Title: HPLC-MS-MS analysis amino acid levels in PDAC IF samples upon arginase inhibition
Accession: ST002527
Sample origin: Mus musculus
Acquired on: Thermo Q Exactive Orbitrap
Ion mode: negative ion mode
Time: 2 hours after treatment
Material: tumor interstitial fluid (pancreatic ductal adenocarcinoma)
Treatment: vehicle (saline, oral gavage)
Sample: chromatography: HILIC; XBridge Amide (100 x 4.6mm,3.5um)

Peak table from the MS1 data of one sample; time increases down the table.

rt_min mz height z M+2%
6.58 119.0350 4.2e6 - -
6.58 190.0358 1.7e6 1 -
6.58 71.0139 1.6e6 - -
6.58 123.9021 1.1e6 - -
6.61 89.0247 1.7e7 - -
6.61 155.0019 1.5e6 - -
6.63 129.0558 1.3e6 1 -
6.68 60.0171 3.3e6 - -
6.68 71.0139 2.4e6 1 -
6.70 156.9910 1.2e7 - -
6.70 217.0031 4.9e6 - -
6.73 137.0357 9.3e6 1 -
6.75 141.0171 1.8e7 1 1
6.75 243.0622 3.7e6 1 1
6.75 166.0181 9.5e5 - -
6.77 135.0314 1.8e7 1 -
6.77 112.0517 1.6e6 1 -
6.82 226.9965 5.9e7 1 32
6.82 279.0390 7.9e6 1 28
6.82 136.8918 1.7e6 - -
6.82 116.9725 9.1e5 - -
6.84 60.0171 3.4e6 - -
6.84 92.9280 1.7e6 - -
6.84 94.9251 1.1e6 - -
6.87 103.0400 1.6e6 1 -
6.87 110.8991 1.6e6 - -
6.89 89.0247 1.8e7 1 -
7.00 89.0247 2.4e7 - -
7.00 124.9915 1.0e6 1 4
7.02 129.0387 9.6e5 - -
7.05 70.9462 9.6e5 - -
7.08 90.0280 1.0e6 - -
7.08 94.9906 8.8e5 - -
7.10 117.0194 4.3e6 1 -
7.10 145.0507 3.3e6 1 -
7.13 128.0354 2.3e7 1 1
7.13 133.0521 4.5e6 - -
7.13 61.9883 3.2e6 - -
7.13 142.0510 1.7e6 1 -
7.13 116.0353 1.4e6 1 -
7.13 75.0089 1.1e6 - -
7.13 158.0823 9.0e5 1 -
7.15 267.0735 1.3e7 1 -
7.15 157.0368 1.3e7 1 -
7.15 303.0503 1.0e7 1 28
7.15 208.9859 4.5e6 1 31
7.15 129.0194 4.2e6 1 -
7.15 134.8947 3.8e6 - -
7.15 191.0198 3.2e6 1 34
7.15 173.0093 3.0e6 1 -
7.15 300.0397 2.6e6 1 -
7.15 208.9347 2.6e6 - -
7.15 298.9897 2.5e6 - -
7.15 293.0335 2.5e6 - -
7.15 92.9280 2.4e6 - -
7.15 108.9020 2.3e6 - -
7.15 147.0300 1.8e6 - -
7.15 110.8990 1.7e6 - -
7.15 94.9251 1.5e6 - -
7.15 99.0086 1.4e6 - -
7.15 210.9316 1.1e6 - -
7.18 151.0262 6.8e7 1 -
7.18 226.9965 2.2e7 1 33
7.18 141.0170 3.5e6 1 -
7.18 119.0350 2.2e6 - -
7.18 60.0171 1.6e6 - -
7.18 226.0125 1.1e6 - -
7.18 136.8917 1.0e6 - -
7.18 129.0558 9.6e5 - -
7.18 61.0180 9.1e5 - -
7.20 89.0246 7.3e8 - -
7.20 103.0400 1.5e7 1 -
7.20 174.0990 1.2e7 - -
7.20 164.0718 5.4e6 1 -
7.20 203.0827 2.5e6 1 -
7.20 156.9909 1.9e6 - -
7.20 187.0023 1.4e6 - -
7.22 218.1034 1.3e7 1 -
7.22 125.0011 9.9e6 1 30
7.22 254.0801 4.2e6 1 33
7.22 171.0276 1.7e6 1 -
7.22 162.9570 1.5e6 - -
7.22 187.0488 1.0e6 - -
7.25 89.0246 1.2e9 1 1
7.25 221.0123 1.2e7 - -
7.25 217.0120 2.3e6 - -
7.25 146.9831 2.1e6 - -
7.25 197.8079 1.7e6 - -
7.25 195.8109 1.4e6 - -
7.25 71.0139 1.0e6 - -
7.27 187.0421 6.9e7 1 5
7.27 90.0278 4.2e7 1 1
7.27 179.0562 5.0e6 1 -
7.27 201.0384 2.7e6 1 -
7.27 130.0510 2.5e6 1 -
7.29 186.0457 1.7e7 1 23
7.32 89.0246 1.1e9 1 1
7.32 115.0207 1.6e6 - -
7.32 157.0119 1.1e6 - -
7.34 199.0379 9.8e6 1 22
7.34 241.0846 2.3e6 1 -
7.34 80.9752 1.1e6 - -
7.34 223.0823 1.1e6 - -
7.37 89.0024 1.7e6 1 98
7.37 209.0667 1.3e6 - -
7.39 160.0616 1.2e6 1 -
7.41 112.9856 1.0e6 - -
7.46 137.1046 2.7e7 - -
7.46 130.0874 1.8e7 1 -
7.46 152.9959 1.8e6 1 -
7.46 136.1012 9.3e5 - -
7.48 89.0247 2.9e8 - -
7.48 127.0013 3.6e6 1 -
7.50 137.0357 2.0e6 1 -
7.53 142.9753 1.7e6 - -
7.53 165.0193 1.4e6 1 -
7.55 258.0749 9.5e5 1 29
7.55 121.0295 9.3e5 - -
7.58 75.0089 6.4e6 - -
7.58 256.0594 3.6e6 1 29
7.58 131.0350 1.5e6 1 -
7.60 148.0439 8.1e6 - -
7.62 154.0577 1.8e7 - -
7.62 119.0350 5.0e6 - -
7.62 142.9986 3.3e6 1 -
7.62 187.0380 2.3e6 1 30
7.65 75.0089 1.2e7 1 -
7.65 151.0613 2.0e6 1 8
7.67 61.0182 1.2e6 - -
7.69 89.0247 1.5e8 1 -
7.69 146.0460 4.2e6 1 -
7.72 141.0170 1.4e7 1 1
7.72 156.9909 7.4e6 1 7
7.74 60.0172 2.0e6 - -
7.74 134.0492 1.3e6 - -
7.77 128.0354 3.3e7 1 -
7.79 190.0940 1.1e7 - -
7.79 180.0668 4.9e6 - -
7.79 217.0030 2.2e6 - -
7.79 222.1347 1.3e6 1 -
7.79 146.0823 9.6e5 - -
7.81 272.0542 1.3e6 1 29
7.84 187.0976 1.1e6 1 4
7.86 116.0718 2.8e7 1 -
7.86 122.0856 2.5e7 1 -
7.91 79.9574 1.4e6 - -
7.91 89.0222 9.2e5 - -
7.91 206.0105 9.1e5 - -
7.93 124.0074 2.9e8 1 5
7.93 249.0220 1.4e7 1 8
7.93 125.0106 6.2e6 - -
7.93 105.0193 3.5e6 1 -
7.93 114.0560 2.6e6 - -
7.93 125.0068 2.1e6 - -
7.93 286.9779 1.1e6 1 14
7.96 75.0089 2.0e6 - -
7.96 165.0194 1.6e6 1 -
7.98 103.0400 2.0e6 - -
8.03 300.0395 1.0e6 1 -
8.05 175.0249 4.2e7 1 1
8.05 142.9986 2.3e6 1 -
8.05 71.0139 1.1e6 - -
8.05 226.0124 9.1e5 - -
8.08 135.0300 1.9e7 1 -
8.08 114.0561 1.8e7 1 -
8.08 226.9964 1.2e7 1 31
8.08 120.0699 1.1e7 - -
8.08 208.9859 2.9e6 1 28
8.08 173.0093 2.8e6 1 8
8.08 217.0482 2.5e6 1 33
8.08 103.0400 1.9e6 - -
8.08 99.0087 1.9e6 1 -
8.10 181.0719 4.5e6 1 1
8.10 304.0709 2.2e6 1 4
8.10 65.0145 1.7e6 - -
8.10 111.0088 9.2e5 1 -
8.12 89.0247 1.0e8 1 -
8.12 60.0171 3.0e6 - -
8.12 245.0431 2.0e6 1 -
8.12 61.0180 1.8e6 - -
8.12 65.0145 1.5e6 - -
8.17 101.0243 1.4e7 - -
8.17 131.0350 5.7e6 1 -
8.20 89.0247 1.0e8 - -
8.20 179.0562 9.2e7 1 1
8.20 215.0329 8.8e7 1 32
8.20 167.0212 2.3e7 1 1
8.20 239.0773 2.3e7 1 1
8.20 119.0350 1.6e7 1 1
8.20 113.0245 1.1e7 1 1
8.20 71.0139 8.3e6 1 -
8.20 143.0351 8.1e6 1 1
8.20 191.0198 6.3e6 1 1
8.20 269.0878 5.1e6 1 3
8.20 87.0090 3.3e6 1 -
8.20 225.0616 2.9e6 1 2
8.20 149.0456 2.5e6 1 -
8.20 283.2643 1.5e6 1 -
8.20 125.0179 1.5e6 1 -
8.20 242.0518 1.4e6 1 -
